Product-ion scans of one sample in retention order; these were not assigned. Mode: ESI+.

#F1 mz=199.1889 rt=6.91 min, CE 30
74.0965 2
100.0759 1
199.1890 100

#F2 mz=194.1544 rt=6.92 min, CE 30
98.0601 1
104.0708 4
129.0729 2
135.0443 3
194.1542 100

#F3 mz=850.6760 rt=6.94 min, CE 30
86.0967 1
184.0737 10
185.0770 1
203.0519 1
571.2497 1
572.2648 1
670.6143 1
850.6764 100

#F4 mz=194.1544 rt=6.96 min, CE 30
98.0603 1
104.0709 4
129.0729 1
135.0441 2
194.1542 100

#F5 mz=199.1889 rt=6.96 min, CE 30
74.0967 1
100.0757 1
199.1890 100

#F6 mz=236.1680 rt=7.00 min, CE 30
104.0707 100
105.0734 5
133.1043 12
135.0832 9
141.0007 7
143.0897 2
171.1205 19
219.0478 31
219.2065 2
236.1682 41

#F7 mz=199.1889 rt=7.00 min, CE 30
74.0964 1
199.1889 100

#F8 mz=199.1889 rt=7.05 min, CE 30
74.0965 2
100.0754 1
199.1890 100

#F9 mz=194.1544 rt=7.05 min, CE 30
98.0600 1
104.0708 4
129.0730 2
135.0442 3
194.1542 100

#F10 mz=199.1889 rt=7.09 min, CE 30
74.0966 1
100.0760 1
199.1889 100

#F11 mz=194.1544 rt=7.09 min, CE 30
98.0600 1
104.0709 4
129.0734 1
135.0443 3
194.1543 100

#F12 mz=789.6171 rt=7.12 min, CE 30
87.7312 3
87.7381 1
197.3939 1
789.6160 100

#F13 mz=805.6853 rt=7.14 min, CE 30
787.5873 1
805.6865 100

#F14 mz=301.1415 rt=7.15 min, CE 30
218.0045 1
301.1426 100

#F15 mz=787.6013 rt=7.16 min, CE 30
184.0732 2
196.8895 1
196.9118 1
787.6011 100

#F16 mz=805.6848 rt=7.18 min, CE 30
214.8568 1
787.5967 1
805.6857 100

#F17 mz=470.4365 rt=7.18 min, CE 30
470.4361 100

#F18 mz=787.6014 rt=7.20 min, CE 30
184.0740 1
196.8901 1
196.9129 1
787.6009 100

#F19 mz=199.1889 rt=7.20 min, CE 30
74.0966 2
199.1889 100

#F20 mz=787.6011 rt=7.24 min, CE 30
87.5072 3
87.5139 1
196.8912 1
787.6011 100

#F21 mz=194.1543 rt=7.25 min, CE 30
98.0602 1
104.0707 2
129.0730 1
135.0441 3
194.1543 100

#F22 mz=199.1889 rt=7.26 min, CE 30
74.0965 1
199.1890 100

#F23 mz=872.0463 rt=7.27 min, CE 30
459.2185 11
460.2258 6
461.2347 5
492.2520 2
505.2220 3
519.2399 3
533.2552 95
592.2686 32
593.2761 100

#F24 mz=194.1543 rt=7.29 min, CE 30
98.0602 1
104.0705 2
129.0730 1
135.0443 2
194.1542 100

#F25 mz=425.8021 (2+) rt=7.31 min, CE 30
81.0700 3
86.0966 9
95.0857 3
109.1019 2
125.0001 4
175.1485 3
179.1441 2
184.0736 100
185.0774 3
331.2638 8
387.2902 10
425.8023 11
667.5300 12
668.5341 3

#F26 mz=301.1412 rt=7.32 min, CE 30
301.1425 100

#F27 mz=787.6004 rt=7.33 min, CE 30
87.5073 3
87.5142 1
184.0739 2
196.8900 1
787.6008 100

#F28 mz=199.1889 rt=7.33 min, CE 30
74.0965 1
199.1889 100

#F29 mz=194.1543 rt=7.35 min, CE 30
98.0603 1
104.0707 3
129.0733 1
135.0441 3
194.1542 100

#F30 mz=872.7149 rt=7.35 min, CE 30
262.2529 2
459.2182 4
460.2223 7
461.2302 4
520.2424 3
533.2551 44
534.2584 67
592.2687 23
593.2742 98
594.2792 100
692.6551 3

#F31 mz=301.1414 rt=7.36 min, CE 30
106.0651 1
301.1425 100

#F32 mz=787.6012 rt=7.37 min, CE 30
184.0737 1
196.8900 1
196.9131 1
787.6008 100

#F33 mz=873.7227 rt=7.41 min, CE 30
262.2528 3
280.2638 4
459.2188 3
460.2220 7
461.2274 7
462.2352 4
520.2410 2
521.2452 2
533.2551 17
534.2584 46
535.2612 37
592.2684 6
593.2739 42
594.2783 100
595.2822 77
675.6503 2
693.6599 13
711.6697 6

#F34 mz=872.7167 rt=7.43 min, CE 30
459.2182 5
460.2223 7
461.2305 4
520.2428 2
533.2551 31
534.2584 49
592.2688 15
593.2747 82
594.2793 100
692.6557 3

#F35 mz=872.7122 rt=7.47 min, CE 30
459.2187 5
460.2225 9
461.2302 5
462.2372 3
519.2394 2
520.2438 3
533.2552 39
534.2584 58
592.2686 17
593.2745 85
594.2793 100

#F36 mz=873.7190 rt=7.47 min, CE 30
459.2188 3
460.2220 7
461.2272 7
462.2354 4
521.2464 2
533.2550 17
534.2584 47
535.2613 37
592.2688 7
593.2739 44
594.2783 100
595.2822 76
693.6581 3

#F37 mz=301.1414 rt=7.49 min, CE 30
106.0650 1
301.1427 100

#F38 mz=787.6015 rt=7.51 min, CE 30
184.0741 2
196.8903 1
196.9124 1
787.6006 100

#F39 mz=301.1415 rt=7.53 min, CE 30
301.1425 100

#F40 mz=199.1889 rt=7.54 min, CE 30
74.0964 1
100.0759 1
199.1890 100

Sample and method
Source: Arabidopsis thaliana
MS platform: Thermo Q Exactive HF hybrid Orbitrap
Sample: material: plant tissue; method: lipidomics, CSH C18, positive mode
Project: Arabidopsis Nit1 knockout metabolomics
